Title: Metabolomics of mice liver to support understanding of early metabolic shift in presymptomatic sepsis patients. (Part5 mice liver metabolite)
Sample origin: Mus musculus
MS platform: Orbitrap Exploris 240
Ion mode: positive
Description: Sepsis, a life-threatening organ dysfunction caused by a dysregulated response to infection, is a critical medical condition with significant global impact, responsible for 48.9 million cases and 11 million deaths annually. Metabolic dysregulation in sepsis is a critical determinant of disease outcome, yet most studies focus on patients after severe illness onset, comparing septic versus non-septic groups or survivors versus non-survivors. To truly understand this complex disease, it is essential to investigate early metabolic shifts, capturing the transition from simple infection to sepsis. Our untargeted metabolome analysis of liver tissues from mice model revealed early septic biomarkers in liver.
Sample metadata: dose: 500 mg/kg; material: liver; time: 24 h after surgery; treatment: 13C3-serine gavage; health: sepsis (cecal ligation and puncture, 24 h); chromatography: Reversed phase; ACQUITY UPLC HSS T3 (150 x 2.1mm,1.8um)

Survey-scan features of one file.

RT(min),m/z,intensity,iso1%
5.86,516.267,3.5e5,47
5.86,425.214,3.4e5,-
5.86,382.245,3.4e5,-
5.86,320.164,3.3e5,-
5.86,395.227,3.1e5,-
5.86,296.158,2.3e5,-
5.86,303.064,2.0e5,-
5.87,423.235,8.5e5,20
5.87,401.287,6.4e5,22
5.87,504.647,3.3e5,82
5.87,435.281,3.2e5,-
5.88,312.153,1.9e6,-
5.88,384.772,1.4e6,43
5.88,215.139,6.2e5,-
5.88,256.850,4.5e5,-
5.88,300.217,4.5e5,-
5.88,389.239,4.4e5,-
5.88,201.123,3.7e5,-
5.88,187.144,3.1e5,-
5.88,775.402,3.0e5,-
5.88,674.815,3.0e5,-
5.88,775.152,2.8e5,86
5.88,756.068,2.1e5,95
5.88,361.185,2.1e5,-
5.89,589.260,6.3e5,48
5.89,306.145,6.3e5,-
5.89,364.719,4.2e5,41
5.90,417.246,1.0e6,19
5.90,347.193,7.1e5,16
5.90,281.099,6.8e5,-
5.90,333.192,6.4e5,18
5.90,331.198,6.4e5,-
5.90,369.175,5.7e5,-
5.90,393.213,5.2e5,-
5.90,293.687,3.5e5,-
5.90,269.160,3.4e5,-
5.90,565.334,2.2e5,-
5.90,353.180,2.1e5,-
5.91,253.128,8.3e5,-
5.91,314.716,4.3e5,-
5.91,516.212,3.7e5,23
5.91,373.281,2.8e5,-
5.91,537.306,2.3e5,111
5.91,482.245,2.1e5,54
5.91,558.783,2.0e5,-
5.91,270.155,2.0e5,-
5.93,308.197,1.1e6,-
5.93,279.137,7.3e5,12
5.93,350.171,7.3e5,-
5.93,437.200,7.1e5,-
5.93,499.251,6.7e5,-
5.93,113.060,4.7e5,-
5.93,85.065,3.4e5,-
5.93,487.782,3.4e5,49
5.93,437.251,3.2e5,-
5.93,451.230,2.6e5,-
5.93,578.820,2.4e5,-
5.93,509.954,2.3e5,-
5.93,522.912,2.2e5,82
5.94,548.634,5.6e5,100
5.94,386.213,4.4e5,-
5.94,360.213,4.1e5,-
5.94,370.214,3.2e5,-
5.94,327.181,3.2e5,-
5.94,159.102,3.1e5,-
5.94,382.180,2.5e5,-
5.94,345.144,2.0e5,-
5.95,344.211,1.7e6,35
5.95,253.152,1.3e6,-
5.95,313.122,8.1e5,14
5.95,645.876,4.0e5,63
5.95,394.744,3.9e5,-
5.95,278.117,3.6e5,-
5.95,388.219,3.5e5,-
5.95,393.225,3.4e5,-
5.95,755.078,3.2e5,96
5.95,428.287,3.0e5,-
5.95,497.233,2.1e5,-
5.96,288.192,1.9e6,15
5.96,361.198,1.3e6,19
5.96,524.822,1.1e6,59
5.96,350.217,9.3e5,61
5.96,250.093,8.1e5,-
5.96,450.209,6.9e5,43
5.96,199.144,6.2e5,-
5.96,310.174,6.0e5,-
5.96,344.228,3.4e5,-
5.96,540.179,3.2e5,-
5.96,405.733,3.1e5,-
5.96,351.225,2.7e5,-
5.96,480.786,2.3e5,-
5.96,526.361,2.3e5,-
5.97,246.145,8.2e5,-
5.97,283.126,7.9e5,-
5.97,831.421,4.6e5,41
5.97,572.313,4.5e5,88
5.97,495.267,3.8e5,71
5.97,717.877,3.4e5,-
5.97,471.256,2.4e5,-
5.97,425.251,2.4e5,-
5.97,742.397,2.3e5,-
5.98,708.371,1.4e6,110
5.98,790.878,1.1e6,65
5.98,501.303,5.6e5,28
5.98,531.781,5.3e5,48
5.98,643.360,4.6e5,-
5.98,689.364,4.4e5,104
5.98,531.530,3.9e5,101
5.98,332.218,3.8e5,-
5.98,722.053,3.6e5,92
5.98,542.042,3.5e5,-
5.98,523.285,3.5e5,27
5.98,517.305,3.4e5,78
5.98,488.319,2.9e5,-
5.98,197.128,2.6e5,-
5.98,542.293,2.4e5,-
5.98,473.572,2.4e5,-
5.98,709.855,2.1e5,46
5.98,429.577,2.0e5,-
5.99,462.238,1.8e6,20
5.99,256.175,9.4e5,-
5.99,658.341,9.1e5,111
5.99,255.131,7.9e5,-
5.99,603.829,6.8e5,62
5.99,133.086,6.4e5,-
5.99,254.094,5.8e5,-
5.99,503.830,4.7e5,-
5.99,358.208,3.1e5,-
5.99,442.302,3.1e5,-
5.99,343.531,2.6e5,-
5.99,215.139,2.4e5,-
5.99,120.065,2.0e5,-
6.00,274.212,1.2e6,-
6.00,476.624,7.2e5,95
6.00,714.433,7.0e5,87
6.00,251.106,6.6e5,-
6.00,359.229,5.2e5,-
6.00,409.172,4.0e5,-
6.00,685.615,3.7e5,-
6.00,518.281,2.7e5,-
6.00,685.365,2.3e5,-
6.02,475.264,1.7e6,56
6.02,219.134,1.3e6,-
6.02,267.134,1.2e6,-
6.02,359.543,7.2e5,57
6.02,269.111,6.8e5,-
6.02,317.179,4.3e5,63
6.02,508.237,4.1e5,-
6.02,201.123,3.7e5,-
6.02,456.293,2.4e5,-
6.02,549.801,2.4e5,-
6.03,373.244,9.6e5,-
6.03,324.189,8.3e5,-
6.03,717.378,7.2e5,34
6.03,845.509,6.9e5,-
6.03,213.160,6.3e5,-
6.03,584.205,5.3e5,-
6.03,221.095,5.0e5,-
6.03,575.819,3.8e5,-
6.03,450.218,3.8e5,-
6.03,293.117,3.7e5,-
6.03,490.269,3.7e5,74
6.03,648.688,2.3e5,-
6.03,397.234,2.3e5,-
6.03,351.243,2.2e5,-
6.03,401.287,2.2e5,-
6.03,290.171,2.2e5,-
6.04,491.640,1.7e6,73
6.04,434.249,1.3e6,39
6.04,705.446,1.2e6,99
6.04,470.633,1.1e6,89
6.04,296.158,7.3e5,-
6.04,736.957,6.2e5,97
6.04,461.759,6.2e5,50
6.04,293.153,5.2e5,-
6.04,375.187,4.6e5,-
6.04,104.053,3.4e5,-
6.04,233.132,2.5e5,-
6.04,601.330,2.3e5,-
6.05,771.154,1.5e6,63
6.05,771.405,1.4e6,-
6.05,257.093,5.6e5,-
6.05,292.133,5.0e5,-
6.05,421.219,4.0e5,-
6.05,116.071,3.9e5,-
6.05,559.346,3.9e5,-
6.05,451.266,3.7e5,-
6.05,368.703,3.6e5,-
6.05,553.298,3.5e5,107
6.05,313.186,3.3e5,-
6.05,736.401,3.2e5,-
6.05,472.633,2.5e5,-
6.05,363.170,2.3e5,-
6.06,260.160,1.1e6,-
6.06,502.786,1.1e6,63
6.06,770.903,9.4e5,54
6.06,275.100,9.2e5,-
6.06,456.767,5.2e5,-
6.06,317.147,4.6e5,-
6.06,616.690,4.4e5,-
6.06,822.735,4.3e5,160
6.06,538.214,4.0e5,-
6.06,643.341,3.1e5,-
6.06,453.259,3.0e5,-
6.06,282.143,2.0e5,-
6.07,606.877,1.7e6,75
6.07,717.433,1.4e6,72
6.07,687.712,6.4e5,86
6.07,404.920,5.9e5,83
6.07,525.651,4.8e5,70
6.07,535.801,3.6e5,57
6.07,621.028,2.8e5,-
6.07,316.175,2.5e5,-
6.07,430.302,2.2e5,-
6.07,469.277,2.1e5,-
6.07,823.738,2.0e5,-
6.08,478.625,1.8e6,71
6.08,423.001,1.7e6,46
6.08,511.250,1.7e6,45
6.08,302.111,1.6e6,-
6.08,447.738,1.0e6,42
6.08,572.313,7.9e5,99
6.08,263.103,7.0e5,-
6.08,374.182,6.6e5,-
6.08,435.271,6.5e5,-
6.08,605.693,6.0e5,101
6.08,844.994,5.7e5,98
6.08,354.729,4.6e5,-
6.08,361.208,4.4e5,-
6.08,643.372,4.0e5,75
6.08,135.102,2.5e5,-
6.08,679.022,2.5e5,-
6.08,563.271,2.2e5,-
6.08,491.253,2.2e5,-
6.08,439.266,2.2e5,-
6.08,346.197,2.1e5,-
6.08,117.091,2.0e5,-
6.09,406.901,1.7e6,52
6.09,300.199,1.1e6,26
6.09,599.390,8.5e5,32
6.09,320.164,7.3e5,-
6.09,449.258,6.6e5,75
6.09,328.160,6.5e5,-
6.09,614.343,5.5e5,99
6.09,350.217,5.5e5,-
6.09,407.265,5.4e5,-
6.09,673.384,5.3e5,70
6.09,382.197,4.8e5,-
6.09,304.187,3.9e5,-
6.09,336.159,3.6e5,-
6.09,386.719,3.4e5,-
6.09,368.181,3.3e5,-
6.09,387.223,3.2e5,-
6.09,545.340,2.7e5,-
6.09,342.146,2.6e5,-
6.09,580.661,2.4e5,80
6.09,187.108,2.1e5,-
6.10,274.213,1.9e6,-
6.10,302.207,1.1e6,-
6.10,247.165,8.4e5,-
6.10,332.218,6.7e5,-
6.10,277.118,5.6e5,-
6.10,587.345,5.6e5,74
6.10,544.280,5.2e5,72
6.10,316.127,4.8e5,-
6.10,595.992,4.7e5,112
6.10,389.203,4.3e5,-
6.10,507.245,3.3e5,-
6.10,604.597,3.0e5,104
6.12,359.265,2.0e6,18
6.12,574.329,1.8e6,70
6.12,497.277,1.4e6,52
6.12,568.337,1.1e6,87
6.12,426.505,6.4e5,54
6.12,426.756,5.8e5,-
6.12,383.222,5.7e5,-
6.12,666.693,5.3e5,-
6.12,665.346,5.1e5,92
6.12,297.094,5.0e5,-
6.12,326.168,3.8e5,-
6.12,261.144,3.6e5,-
6.12,667.362,3.0e5,-
6.12,433.302,2.8e5,-
6.12,593.342,2.7e5,-
6.12,222.149,2.6e5,-
6.12,508.270,2.5e5,-
6.12,113.096,2.4e5,-
6.12,687.347,2.4e5,-
6.13,223.108,1.8e6,-
6.13,601.331,1.2e6,62
6.13,290.172,8.0e5,18
6.13,225.121,6.5e5,-
6.13,393.221,6.0e5,-
6.13,322.176,5.9e5,-
6.13,348.177,4.9e5,-
6.13,670.019,4.8e5,170
6.13,502.289,4.3e5,-
6.13,507.309,2.8e5,71
6.13,245.090,2.6e5,-
6.13,686.103,2.5e5,-
6.13,158.118,2.3e5,-
6.13,466.265,2.1e5,-
6.14,203.139,2.0e6,-
6.14,414.236,1.4e6,62
6.14,401.251,1.2e6,-
6.14,638.357,1.1e6,72
6.14,276.134,9.5e5,-
6.14,458.309,7.7e5,24
6.14,484.733,6.9e5,51
6.14,132.102,5.8e5,-
6.14,494.273,4.5e5,50
6.14,395.732,4.3e5,-
6.14,556.830,3.4e5,-
6.14,757.395,3.1e5,147
6.14,237.106,2.1e5,-
6.15,552.911,2.0e6,-
6.15,677.389,1.7e6,111
6.15,545.818,1.6e6,61
6.15,920.179,1.3e6,164
6.15,352.187,1.0e6,-
6.15,640.839,9.2e5,-
6.15,530.313,9.0e5,74
6.15,227.079,8.8e5,-
6.15,508.294,8.1e5,55
6.15,508.544,7.8e5,-
6.15,146.060,7.5e5,-
6.15,283.129,6.3e5,-
6.15,696.132,6.1e5,-
6.15,314.181,5.5e5,-
6.15,536.263,5.4e5,-
6.15,695.881,5.0e5,110
6.15,262.119,4.7e5,-
6.15,704.117,4.6e5,-
6.15,297.154,4.5e5,-
6.15,374.169,4.1e5,-
6.15,703.866,4.1e5,76
6.15,460.760,3.7e5,-
6.15,199.058,3.5e5,-
6.15,331.198,3.4e5,-
6.15,516.759,3.3e5,55
6.15,288.192,3.0e5,-
6.15,563.797,3.0e5,102
6.15,419.245,2.7e5,-
6.15,460.927,2.5e5,-
6.15,669.396,2.1e5,-
6.16,552.510,1.5e6,-
6.16,328.732,1.4e6,31
6.16,644.336,1.3e6,32
6.16,461.333,1.2e6,27
6.16,553.112,9.6e5,-
6.16,387.295,7.7e5,-
6.16,553.312,6.0e5,-
6.16,72.081,5.0e5,-
6.16,628.359,4.7e5,-
6.16,130.086,4.1e5,-
6.16,483.315,3.9e5,-
6.16,251.137,3.2e5,-
6.16,185.165,2.9e5,-
6.16,501.340,2.6e5,-
6.16,570.063,2.2e5,-
6.16,269.126,2.0e5,-
6.16,807.435,2.0e5,51
6.17,708.076,1.9e6,118
6.17,302.219,1.9e6,-
6.17,465.798,1.4e6,56
6.17,712.395,9.9e5,54
6.17,588.372,9.7e5,-
6.17,324.155,8.4e5,-
6.17,531.309,8.1e5,67
6.17,570.316,7.8e5,-
6.17,712.144,7.7e5,121
6.17,531.560,7.3e5,-
6.17,589.320,6.4e5,-
6.17,563.623,5.7e5,84
6.17,312.153,5.6e5,-
6.17,642.025,5.4e5,-
6.17,554.796,5.2e5,59
6.17,416.249,5.1e5,-
6.17,592.016,4.7e5,-
6.17,609.408,4.3e5,-
6.17,949.524,4.0e5,-
6.17,487.324,3.7e5,-
6.17,201.123,2.8e5,-
6.17,845.432,2.7e5,-
6.17,446.277,2.7e5,-
6.17,701.380,2.3e5,45
6.18,117.055,1.1e6,-
6.18,192.069,7.4e5,-
6.18,144.066,6.1e5,-
6.18,404.222,3.6e5,45
6.18,570.117,3.4e5,-
6.18,209.138,3.2e5,-
6.18,434.256,3.1e5,-
6.18,705.379,3.1e5,-
6.18,345.213,3.0e5,-
6.18,150.058,2.2e5,-
6.18,647.340,2.0e5,-
6.19,259.105,1.4e6,-
6.19,289.116,1.2e6,-
6.19,410.719,8.5e5,51
